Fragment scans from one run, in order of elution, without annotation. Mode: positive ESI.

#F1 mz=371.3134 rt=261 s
59.0619:82 116.9665:48 129.0553:31 134.9780:10
159.0048:12 195.0370:100 241.1802:17 259.1892:12
268.2680:29 310.9926:22 329.0079:57 353.0311:14
353.2574:9 354.3567:13

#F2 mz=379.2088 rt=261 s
149.0224:40 196.9417:14 214.9555:100 217.0152:12
256.9632:47 258.9534:33 279.0956:22 280.0951:61
300.8847:33 318.8895:13 318.9543:13 318.9660:13
319.0937:11 379.2111:19

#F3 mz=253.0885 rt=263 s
59.0627:41 88.9375:2 114.9519:3 116.9681:72
134.9785:5 152.9889:3 195.0358:100 253.0890:10

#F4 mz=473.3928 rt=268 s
59.0630:66 116.9662:5 116.9709:19 134.9775:3
149.0198:4 195.0341:100 195.0615:2 237.0813:27
279.0902:47 293.1745:4 388.0685:3 390.9737:3
413.2314:5 413.2615:6

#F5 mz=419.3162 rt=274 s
57.0726:12 71.0867:14 85.1008:16 127.1459:17
149.0243:73 234.9049:8 275.1661:19 293.1754:19
298.9537:8 314.9846:17 358.9302:5 360.3193:77
402.3404:7 419.3192:100

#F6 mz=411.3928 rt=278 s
74.0609:6 74.0993:2 83.0897:3 149.0213:9
150.0235:2 217.0173:100 232.9776:3 303.3093:2
321.3133:3 338.3391:49 351.0622:2 411.3977:14

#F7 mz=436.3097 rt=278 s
98.9767:2 149.0235:3 374.2802:10 376.2882:66
394.3046:7 419.3248:3 436.3058:100

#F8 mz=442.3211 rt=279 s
100.1147:16 104.9923:10 339.8825:15 360.3212:100
360.3390:15 384.3122:14 407.2624:5 442.3276:90

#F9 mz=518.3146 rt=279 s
100.1142:40 180.9744:18 323.1919:11 360.3021:4
360.3265:65 518.3129:100

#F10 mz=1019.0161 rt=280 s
343.3500:5 344.3501:100 681.6827:76 1019.0109:12

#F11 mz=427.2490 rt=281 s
88.0768:6 89.0799:2 164.9848:15 179.0004:23
180.9806:3 194.9978:5 232.9891:2 247.0657:12
261.0797:6 279.0784:2 324.3253:1 329.1500:2
355.8630:1 427.2518:100

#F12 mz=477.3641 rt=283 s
59.0628:100 116.9711:14 133.0845:3 139.1318:7
140.1257:4 195.0363:21 360.3278:6 376.2800:6
417.1588:27 460.2739:22 460.2990:19 477.3651:87

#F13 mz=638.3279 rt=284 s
223.0510:3 271.2054:3 279.1138:3 335.1767:4
453.1245:5 509.1834:16 565.2474:11 621.3087:100
638.3325:18

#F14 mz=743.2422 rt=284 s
59.0617:21 339.3391:2 356.8375:2 357.1455:1
607.2071:3 628.5145:6 628.5517:4 665.0369:2
681.1902:12 743.2363:100

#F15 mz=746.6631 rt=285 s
184.0740:5 360.3242:43 409.3280:100 605.5514:4
746.6536:14

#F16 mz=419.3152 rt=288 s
57.0720:10 71.0880:24 85.1027:18 127.1512:22
149.0230:68 167.0324:8 275.1689:21 293.1754:16
314.9814:4 314.9977:3 358.9804:4 383.3435:2
402.3476:4 419.3168:100

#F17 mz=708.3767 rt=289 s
88.0767:12 509.1869:2 565.2451:2 621.3076:17
708.3780:100

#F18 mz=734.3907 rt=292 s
114.0899:7 114.1266:2 184.0738:54 185.0849:2
241.2014:2 271.2005:3 453.1271:4 509.1810:7
565.2291:5 565.2573:3 593.4979:5 621.3180:75
717.5244:9 734.3976:100

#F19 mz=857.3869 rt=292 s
116.9696:3 195.0362:22 237.0835:100 672.5054:13
857.3860:46

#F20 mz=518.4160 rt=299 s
83.0866:4 100.1126:54 195.0336:2 323.2287:2
369.3539:17 381.2972:4 419.3260:6 421.3497:2
458.2845:7 459.0749:2 483.3979:8 501.3392:2
501.4071:3 518.4216:100

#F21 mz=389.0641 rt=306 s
116.9677:27 134.9785:4 195.0358:100 371.0546:19
389.0641:6

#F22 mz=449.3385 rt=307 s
59.0619:100 100.1127:5 116.9690:11 195.0367:12
255.0036:19 372.9788:7 386.3435:5 388.9464:5
388.9820:18 389.3014:7 408.3538:9 414.3585:7
431.0225:21 449.3325:22

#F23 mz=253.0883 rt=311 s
59.0630:47 88.9377:2 114.9535:4 116.9684:81
134.9781:6 152.9894:2 195.0358:100 253.0880:12

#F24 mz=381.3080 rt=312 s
119.0873:6 133.1020:17 173.0944:9 195.0343:26
238.9997:15 245.2264:100 251.0466:6 260.9236:8
260.9561:17 260.9728:9 303.9757:10 320.9438:10
321.0074:22 364.3017:12

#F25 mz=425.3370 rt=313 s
59.0630:11 88.0771:3 100.1113:1 172.9807:1
185.0913:1 195.0398:2 239.1482:3 284.2932:4
326.2931:1 338.0528:8 366.3703:6 392.2863:1
408.3474:4 425.3420:100

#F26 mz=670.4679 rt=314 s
97.1030:3 119.0835:27 239.2363:19 385.2923:58
385.3319:8 501.3543:24 501.3708:15 519.3692:100
653.4294:84 653.4719:21

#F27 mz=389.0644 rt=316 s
116.9681:32 134.9782:5 152.9890:3 195.0353:100
371.0523:17 389.0640:6

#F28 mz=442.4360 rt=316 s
59.0636:100 100.1141:5 384.3067:17 424.3842:9
442.4397:95

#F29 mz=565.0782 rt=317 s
116.9700:4 195.0357:24 252.9618:2 268.9480:3
295.0031:2 310.9934:5 329.0059:16 353.0420:4
371.0529:100 565.0805:11

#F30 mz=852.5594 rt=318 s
575.5005:100 835.5312:14 852.5536:14

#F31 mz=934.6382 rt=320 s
415.1748:8 471.2357:10 527.2997:15 563.2258:4
581.2358:8 619.2889:5 637.2977:12 639.4240:3
675.3492:8 693.3588:19 731.4111:12 749.4237:26
805.4832:9 934.6369:100

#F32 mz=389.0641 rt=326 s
116.9680:29 134.9779:4 195.0360:100 371.0539:19
389.0618:6

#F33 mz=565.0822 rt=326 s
116.9673:3 195.0362:26 310.9995:5 329.0060:12
353.0501:5 371.0540:100 565.0799:8

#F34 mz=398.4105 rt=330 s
59.0623:100 100.1130:4 338.9698:5 340.3553:8
381.3751:5 398.4106:36

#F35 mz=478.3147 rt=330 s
59.0622:13 60.0584:3 88.0785:35 100.1127:53
195.0310:9 284.2184:7 295.9031:5 314.9821:5
355.0664:20 371.0919:3 379.2132:3 461.2776:11
478.3124:100

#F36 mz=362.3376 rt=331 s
105.0561:5 240.9809:14 327.2538:8 327.2813:44
362.3361:100

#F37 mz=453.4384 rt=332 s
59.0638:7 88.0755:100 93.0704:4 217.0148:9
259.0659:90 366.3777:8 436.3795:9 453.4390:77

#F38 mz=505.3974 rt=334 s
59.0628:64 437.3507:3 505.3952:100

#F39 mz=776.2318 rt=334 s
223.0629:9 266.9981:9 281.0494:18 297.0836:7
341.0197:19 355.0693:43 371.0998:41 429.0870:22
445.1196:24 503.1033:15 519.1314:6 591.5270:5
741.1885:16 776.2277:100

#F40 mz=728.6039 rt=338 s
184.0739:100 264.2694:29 313.2716:8 339.2891:16
390.2796:18 530.5287:5 532.5458:8 545.4630:9
548.5400:41 587.5540:5 599.4957:93 669.4400:12
710.5871:65 711.4947:8

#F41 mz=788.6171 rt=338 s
184.0740:19 601.5192:5 602.5189:7 603.5252:73
647.4922:3 770.5439:2 788.6116:100

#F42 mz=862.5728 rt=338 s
337.2638:2 339.2939:3 352.2787:2 585.5231:34
677.5464:100 802.4723:2 804.5411:3 845.5561:11

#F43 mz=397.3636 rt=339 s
59.0623:15 71.0909:14 100.1137:31 121.0326:18
149.0233:100 150.0271:26 195.0365:41 232.9846:59
256.9655:56 262.1575:24 277.0271:49 298.3298:19
380.2121:83 380.2432:14

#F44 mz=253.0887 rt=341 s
59.0631:52 88.9376:4 114.9534:3 116.9682:73
134.9788:7 152.9884:3 195.0366:100 253.0905:8

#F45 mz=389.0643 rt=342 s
116.9681:29 134.9782:4 152.9877:2 195.0361:100
371.0549:21 389.0641:7

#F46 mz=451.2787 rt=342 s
59.0628:65 100.1148:10 116.9717:22 195.0300:10
195.0383:55 257.0030:5 369.1964:20 390.9539:7
390.9741:73 391.0418:20 451.2751:100

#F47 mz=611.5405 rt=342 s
59.0656:7 71.0881:1 83.0867:3 97.1080:2
184.0923:5 195.0319:4 221.0793:1 356.0712:10
439.1992:8 551.2969:1 551.3215:7 593.4470:3
611.5379:100

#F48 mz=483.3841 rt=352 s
89.0619:1 100.1128:3 117.0350:17 195.0393:3
283.1826:14 284.1825:2 483.3809:100

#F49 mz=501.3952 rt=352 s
116.9687:9 117.0373:28 195.0399:19 315.0358:15
341.3103:41 396.9808:6 397.0202:6 402.3591:22
409.3387:17 427.3676:6 483.3807:100 483.4016:61
484.4290:6 501.3892:50

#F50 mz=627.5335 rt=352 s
133.1006:1 149.0751:1 203.1804:1 267.2654:1
269.2246:1 341.3047:15 378.3729:1 395.3139:1
403.3545:1 420.3827:3 497.4116:25 609.4626:12
625.5283:1 627.5311:100

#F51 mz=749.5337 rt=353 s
184.0714:34 195.0373:3 371.0616:13 577.5173:100

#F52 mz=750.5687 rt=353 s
176.9919:4 184.0759:35 443.2496:41 577.5121:5
578.5042:19 609.4702:8 692.4692:10 692.5236:100
715.5016:3 733.5840:3

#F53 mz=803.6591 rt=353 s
184.0726:32 265.2535:4 339.2882:4 352.2774:3
603.5314:58 604.5229:4 604.5363:7 609.4650:13
620.4684:3 704.5290:4 744.4640:13 750.4725:4
754.5609:4 803.6586:100

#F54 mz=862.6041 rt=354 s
184.0726:5 520.5021:6 677.5441:100 804.5416:36
804.6044:2 844.5607:2 844.6037:5 844.6372:4

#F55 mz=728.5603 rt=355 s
184.0729:23 185.0754:3 306.2870:6 308.2957:54
310.3121:5 390.2701:9 415.3330:2 498.4108:3
499.4206:12 587.5339:3 611.4658:3 612.6162:2
629.4876:6 728.5527:100

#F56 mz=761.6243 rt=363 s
184.0733:58 185.0763:5 703.5726:100

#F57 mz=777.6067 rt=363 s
184.0727:6 591.5335:11 592.5367:100 627.5339:2
719.5411:2

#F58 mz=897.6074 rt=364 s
184.0732:20 703.5720:100 800.6257:3 897.5986:36

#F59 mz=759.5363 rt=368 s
184.0729:45 185.0749:8 262.2511:13 361.2749:4
362.2716:4 455.1831:4 477.2758:4 532.5120:7
544.5060:27 546.5278:4 562.5175:31 724.5690:100
727.5468:6 742.5828:60

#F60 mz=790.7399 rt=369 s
184.0735:6 369.3513:100 386.3759:2 404.3883:35
603.5305:9 604.5341:11 605.5433:89 649.5173:16

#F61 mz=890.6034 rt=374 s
613.5546:100 705.5775:49 832.5838:4 873.5803:38
890.5922:39

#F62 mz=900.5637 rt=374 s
184.0732:12 601.5192:3 706.5358:100 900.5655:30

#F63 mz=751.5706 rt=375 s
504.3464:1 568.5042:17 579.5334:1 692.4957:20
749.1559:1 751.5660:100

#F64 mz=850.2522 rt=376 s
223.0622:3 266.9991:3 281.0512:8 297.0835:4
341.0173:11 355.0699:42 371.1006:29 429.0875:11
445.1190:18 503.1031:5 519.1405:3 577.1218:2
815.2157:12 850.2467:100

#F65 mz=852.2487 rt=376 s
281.0527:6 341.0164:5 355.0716:15 356.0681:9
357.0709:14 371.1035:14 372.1008:5 373.0963:10
429.0891:7 445.1219:6 447.1216:7 794.5734:8
817.2087:13 852.2470:100

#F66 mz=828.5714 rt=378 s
146.9821:3 623.4993:9 645.4846:90 648.6254:3
769.4757:100 770.5710:5 810.6824:7

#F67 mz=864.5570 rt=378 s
184.0737:11 679.5626:2 806.5649:100

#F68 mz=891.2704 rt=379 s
263.2556:19 264.2704:20 628.6057:23 629.6068:20
630.6036:22 706.5851:40 790.6547:20 791.6603:89
792.6575:74 793.6641:100 809.6612:23 811.6713:26
832.5731:24 833.5887:60

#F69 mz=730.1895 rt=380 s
124.9996:3 184.0734:100 185.0765:6 308.2939:11
310.3113:3 711.5800:5 712.5730:6

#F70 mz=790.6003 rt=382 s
184.0739:4 339.2895:2 352.2846:3 603.6093:2
605.5460:100 649.5151:2 732.5510:24

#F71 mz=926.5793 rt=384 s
184.0736:11 732.5524:100 926.5809:24

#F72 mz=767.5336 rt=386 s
184.0723:11 624.5052:6 625.5128:9 626.5157:65
733.5581:3 734.5587:3 754.5361:1 758.5649:12
759.5699:10 767.5358:100

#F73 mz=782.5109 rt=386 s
86.0976:3 124.9998:8 184.0731:100 184.9623:3
496.3371:5 526.3260:2 780.0574:15

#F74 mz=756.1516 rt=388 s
184.0721:100 185.0766:11 262.2533:9 572.4705:10
696.4507:8 696.4804:11 697.4617:17 732.5515:21
732.5917:8 733.5700:11 734.5543:10 735.5630:9
738.5817:33 754.5315:10

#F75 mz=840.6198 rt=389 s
184.0736:14 655.5648:26 699.5330:16 782.5679:100

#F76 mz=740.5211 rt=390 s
313.2732:12 599.5006:100 740.5189:47

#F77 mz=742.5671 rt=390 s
184.0740:5 313.2731:3 314.2774:5 315.2804:2
599.5020:7 600.5062:12 601.5104:100 627.5338:3

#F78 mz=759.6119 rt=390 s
86.0975:3 125.0002:7 184.0735:100 185.0761:39
757.1387:10

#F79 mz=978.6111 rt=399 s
184.0738:10 784.5851:100 978.6105:28

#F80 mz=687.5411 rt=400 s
59.0621:8 175.1183:1 177.1121:1 285.2444:3
309.2522:4 422.4055:4 499.4295:20 611.4459:1
611.4672:11 611.5087:2 629.4844:8 678.9018:1
678.9207:1 687.5383:100

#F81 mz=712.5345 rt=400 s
135.1125:3 294.2802:6 325.2732:100 337.2752:26
337.2885:4 339.2870:10 374.2342:4 376.2547:14
388.2652:49 448.2812:9 460.2862:4 571.5064:55
694.5174:8 710.2070:4

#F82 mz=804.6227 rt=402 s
184.0734:16 605.5464:2 619.5634:6 746.5672:100
804.6135:28

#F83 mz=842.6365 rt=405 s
184.0733:13 657.5793:6 701.5498:3 784.5833:100
842.6304:25

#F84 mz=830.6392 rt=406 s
184.0737:12 645.5781:3 731.6030:5 771.4972:4
772.5823:100 830.6379:22

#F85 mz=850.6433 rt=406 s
184.0738:11 792.5883:100 850.6409:18

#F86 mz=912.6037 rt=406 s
184.0730:11 718.5720:100 832.6578:7 912.6027:26

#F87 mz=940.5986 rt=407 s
184.0741:12 628.6124:4 646.6151:7 746.5706:100
808.6665:27 826.6486:4 826.6855:9 906.6333:15
940.6025:36

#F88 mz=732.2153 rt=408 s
124.9999:3 184.0735:100 185.0764:10 591.5213:3
713.5966:2 714.6050:4

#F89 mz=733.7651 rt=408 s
125.0000:2 184.0738:100 185.0763:23 186.0781:8
592.5331:2 715.6031:4

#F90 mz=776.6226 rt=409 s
184.0732:5 385.2740:13 386.2772:23 387.2795:15
388.2602:7 389.3053:17 390.2756:7 391.2800:9
392.2842:5 591.5646:6 634.5232:2 635.5385:100
718.5735:17

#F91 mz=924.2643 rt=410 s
262.2568:3 355.0678:4 371.0964:5 429.0857:3
445.1201:3 612.6094:7 630.6168:19 648.6311:5
792.6677:100 810.6810:28 872.6237:4 890.6400:55
924.2721:20

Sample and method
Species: Mus musculus
Strain: BL6 (C57BL/6J)
Treatment: high-fat diet (54% kcal lard)
Genotype: wild type
Material: sciatic nerve
Time: 36 weeks of age
Method: QTOF positive mode
Study: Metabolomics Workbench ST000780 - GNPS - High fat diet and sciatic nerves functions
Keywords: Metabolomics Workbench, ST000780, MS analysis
